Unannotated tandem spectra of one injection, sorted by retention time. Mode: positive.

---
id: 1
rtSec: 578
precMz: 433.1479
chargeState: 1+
mz: [91.053, 98.983, 133.099, 147.115, 151.013, 159.019, 159.078, 161.130, 163.013, 189.161, 208.950, 210.947, 215.140, 223.049, 226.983, 244.994, 279.110, 321.024, 332.127, 377.086, 433.148]
I: [1, 6, 1, 10, 1, 1, 1, 1, 1, 1, 1, 1, 2, 4, 1, 19, 3, 8, 1, 13, 100]

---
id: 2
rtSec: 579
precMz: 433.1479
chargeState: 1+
mz: [215.083, 223.013, 244.976, 279.091, 320.990, 322.905, 335.194, 377.110, 388.172]
I: [10, 11, 14, 29, 52, 10, 15, 100, 15]

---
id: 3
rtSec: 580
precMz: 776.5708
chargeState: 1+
mz: [199.177, 341.323, 346.271, 413.266, 481.385, 591.573, 601.144, 604.391, 629.213, 652.406, 723.605, 732.200, 740.424, 748.751, 752.392, 758.270, 759.557]
I: [4, 3, 3, 4, 3, 100, 3, 3, 4, 4, 3, 4, 4, 5, 3, 15, 16]

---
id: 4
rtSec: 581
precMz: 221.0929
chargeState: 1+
mz: [105.079, 115.049, 117.070, 121.105, 122.054, 133.169, 143.067, 147.007, 149.194, 160.946, 162.989, 165.147, 176.180, 177.084, 178.097, 179.136, 180.206, 186.086, 193.024, 203.146]
I: [17, 6, 3, 5, 8, 10, 23, 9, 5, 5, 19, 19, 9, 17, 13, 13, 10, 5, 80, 100]

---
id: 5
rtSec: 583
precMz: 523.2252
mz: [251.156, 297.161, 338.349, 393.439, 399.078, 401.339, 407.158, 429.369, 430.382, 433.393, 438.200, 460.818, 463.230, 465.286, 474.402, 479.239, 488.710, 504.531, 505.188, 506.272, 507.379, 512.503]
I: [4, 5, 7, 4, 4, 5, 9, 4, 5, 4, 4, 5, 69, 31, 4, 26, 10, 12, 100, 33, 4, 12]

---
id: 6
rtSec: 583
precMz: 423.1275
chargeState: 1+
mz: [111.019, 163.050, 175.013, 179.044, 181.023, 193.060, 227.043, 257.054, 283.105, 313.115, 423.127]
I: [14, 8, 4, 9, 4, 5, 11, 3, 8, 100, 17]

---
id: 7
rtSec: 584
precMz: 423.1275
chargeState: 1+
mz: [167.064, 179.004, 281.097, 283.142, 300.092, 310.148, 313.117, 314.188, 341.686, 360.030, 361.292, 362.305, 363.045, 367.128, 373.360, 378.897, 387.465, 391.192, 401.125, 404.190, 405.217, 414.762]
I: [7, 9, 5, 23, 7, 6, 100, 6, 10, 10, 5, 6, 19, 14, 7, 7, 7, 18, 14, 18, 74, 17]

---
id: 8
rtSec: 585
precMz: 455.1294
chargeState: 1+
mz: [197.006, 255.196, 267.191, 285.273, 309.282, 315.255, 337.272, 343.394, 374.416, 392.321, 395.164, 397.398, 399.158, 409.466, 411.405, 412.037, 413.261, 413.971, 437.116, 438.131, 446.335, 447.188]
I: [6, 7, 10, 6, 7, 7, 12, 9, 6, 20, 32, 28, 13, 9, 7, 36, 23, 6, 100, 22, 11, 14]

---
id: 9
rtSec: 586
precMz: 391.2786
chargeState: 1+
mz: [149.021, 161.034, 167.031, 179.044, 335.040]
I: [100, 10, 8, 4, 12]

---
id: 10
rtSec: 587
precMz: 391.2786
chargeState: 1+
mz: [113.026, 148.951, 166.971, 261.098, 279.085, 335.013, 373.257, 374.131]
I: [26, 80, 15, 25, 100, 13, 10, 3]

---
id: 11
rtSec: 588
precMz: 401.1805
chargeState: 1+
mz: [117.882, 208.200, 213.199, 264.288, 275.103, 292.066, 311.291, 361.956, 364.164, 365.319, 383.327, 401.185]
I: [13, 12, 17, 13, 14, 13, 21, 51, 12, 25, 55, 100]

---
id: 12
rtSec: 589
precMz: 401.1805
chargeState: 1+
mz: [148.978, 165.122, 201.128, 213.139, 223.123, 248.971, 255.222, 257.278, 269.193, 287.239, 289.103, 301.307, 311.689, 316.387, 325.078, 327.305, 341.025, 345.191, 357.057, 365.263, 383.223, 384.250]
I: [6, 7, 10, 7, 6, 8, 6, 11, 7, 7, 9, 6, 30, 10, 12, 6, 32, 6, 9, 41, 100, 17]

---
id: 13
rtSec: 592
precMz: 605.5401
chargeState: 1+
mz: [93.069, 95.084, 97.100, 107.084, 109.100, 111.115, 121.099, 123.115, 125.132, 126.101, 135.115, 137.130, 149.130, 151.146, 153.126, 163.145, 165.162, 247.239, 249.254, 265.249, 267.264, 605.542]
I: [6, 61, 33, 7, 40, 18, 27, 22, 5, 9, 25, 8, 13, 6, 4, 3, 5, 12, 3, 26, 8, 100]

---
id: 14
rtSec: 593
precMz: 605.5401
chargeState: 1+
mz: [191.116, 243.140, 247.205, 251.038, 265.315, 267.258, 273.717, 321.290, 456.286, 479.493, 485.228, 520.154, 521.032, 542.105, 545.692, 546.302, 557.296, 560.740, 570.362, 587.191, 588.228, 597.023]
I: [20, 23, 18, 19, 66, 30, 18, 28, 21, 22, 20, 21, 17, 21, 47, 14, 18, 24, 49, 83, 100, 47]

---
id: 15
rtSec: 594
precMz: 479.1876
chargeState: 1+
mz: [111.019, 163.050, 179.044, 181.024, 193.059, 227.044, 283.105, 313.116, 367.066, 369.178, 423.128, 479.189]
I: [6, 9, 6, 18, 8, 3, 11, 28, 3, 66, 74, 100]

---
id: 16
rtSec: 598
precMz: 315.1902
mz: [117.090, 187.111, 269.208, 297.242]
I: [3, 100, 21, 27]

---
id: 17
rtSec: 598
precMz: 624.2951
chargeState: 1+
mz: [128.105, 142.121, 146.116, 160.131, 160.912, 221.081, 225.040, 369.177, 423.126, 479.189]
I: [100, 16, 31, 3, 4, 6, 6, 7, 7, 17]

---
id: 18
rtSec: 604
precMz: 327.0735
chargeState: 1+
mz: [105.001, 129.090, 175.028, 205.131, 207.062, 221.128, 249.113, 250.975, 253.240, 267.020, 309.218]
I: [83, 7, 5, 28, 100, 4, 12, 51, 4, 5, 21]

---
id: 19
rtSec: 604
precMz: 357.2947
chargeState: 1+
mz: [105.032, 115.037, 227.922, 237.918, 267.964, 287.003, 316.854, 317.856, 326.849]
I: [18, 24, 15, 4, 33, 9, 100, 5, 22]

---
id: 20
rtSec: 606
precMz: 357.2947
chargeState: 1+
mz: [71.101, 115.002, 133.056, 209.235, 227.179, 235.176, 245.131, 257.252, 295.312, 297.242, 301.113, 327.188, 339.137, 340.924]
I: [3, 43, 12, 3, 9, 9, 100, 4, 4, 4, 6, 3, 62, 54]

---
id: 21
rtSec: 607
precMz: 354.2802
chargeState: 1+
mz: [103.007, 175.047, 336.352, 337.190]
I: [100, 93, 14, 49]

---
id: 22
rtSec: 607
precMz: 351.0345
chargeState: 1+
mz: [112.998, 129.068, 131.084, 141.068, 147.019, 159.078, 165.029, 169.074, 175.013, 177.029, 187.013, 195.039, 211.049, 221.033, 227.044, 239.043, 250.983, 257.053, 275.004, 321.025, 337.020, 351.035]
I: [3, 1, 1, 7, 1, 6, 11, 2, 2, 15, 1, 3, 1, 1, 9, 4, 1, 2, 1, 1, 1, 100]

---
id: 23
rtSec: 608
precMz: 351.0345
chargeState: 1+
mz: [109.018, 133.025, 141.072, 175.126, 177.085, 201.253, 223.228, 239.112, 245.170, 263.303, 269.080, 277.221, 291.267, 293.203, 295.196, 305.277, 306.995, 316.276, 321.125, 332.354, 333.283, 334.303]
I: [11, 11, 10, 11, 37, 18, 14, 35, 29, 16, 33, 10, 11, 12, 10, 20, 34, 10, 12, 27, 100, 10]

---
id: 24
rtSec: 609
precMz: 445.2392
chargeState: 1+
mz: [203.122, 223.050, 272.297, 309.102, 315.062, 325.284, 333.190, 410.292, 415.107, 417.129, 425.347, 427.295, 429.188]
I: [19, 17, 13, 11, 10, 15, 17, 6, 12, 6, 6, 28, 100]

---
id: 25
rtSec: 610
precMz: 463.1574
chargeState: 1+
mz: [275.004, 351.035, 407.097, 463.158]
I: [21, 32, 100, 18]

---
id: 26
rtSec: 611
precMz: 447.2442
mz: [101.962, 101.996, 106.059, 121.059, 149.021, 179.032, 186.129, 192.799, 207.205, 214.976, 242.098, 259.009, 263.183, 263.192, 265.260, 294.725, 318.822, 323.256, 358.893, 391.102, 407.783, 417.776]
I: [7, 6, 7, 6, 12, 10, 8, 6, 6, 6, 7, 10, 5, 5, 6, 7, 7, 8, 28, 49, 100, 10]

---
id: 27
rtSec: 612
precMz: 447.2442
mz: [141.164, 267.057, 287.051, 289.205, 297.073, 307.157, 309.133, 328.334, 353.272, 375.347, 387.267, 388.341, 389.288, 391.115, 392.058, 404.944, 412.443, 419.175, 429.284, 431.227, 438.279, 439.407]
I: [59, 9, 8, 55, 9, 46, 7, 9, 13, 8, 37, 14, 11, 100, 9, 12, 11, 8, 67, 74, 8, 8]

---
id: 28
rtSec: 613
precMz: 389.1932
mz: [221.090, 222.105, 298.237, 331.151, 332.130, 333.092, 371.197]
I: [5, 12, 4, 3, 32, 100, 4]

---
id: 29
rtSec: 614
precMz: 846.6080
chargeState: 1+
mz: [562.255, 564.288, 565.110, 582.481, 605.462, 660.805, 661.645, 679.656, 745.371, 748.611, 759.596, 763.783, 786.233, 828.654]
I: [12, 10, 4, 3, 10, 9, 100, 5, 4, 3, 23, 4, 4, 11]

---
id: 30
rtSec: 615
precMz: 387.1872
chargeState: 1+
mz: [175.013, 231.075, 275.064, 331.126, 387.188]
I: [13, 8, 8, 100, 10]

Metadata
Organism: Homo sapiens
MS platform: LTQ Orbitrap Velos
Study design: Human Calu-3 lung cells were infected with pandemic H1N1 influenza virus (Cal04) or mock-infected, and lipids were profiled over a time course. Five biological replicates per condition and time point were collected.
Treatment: pandemic H1N1 influenza virus (Cal04)
Strain: Calu-3
Time: 7 h
Material: cultured lung cells, lipid extract
Extract: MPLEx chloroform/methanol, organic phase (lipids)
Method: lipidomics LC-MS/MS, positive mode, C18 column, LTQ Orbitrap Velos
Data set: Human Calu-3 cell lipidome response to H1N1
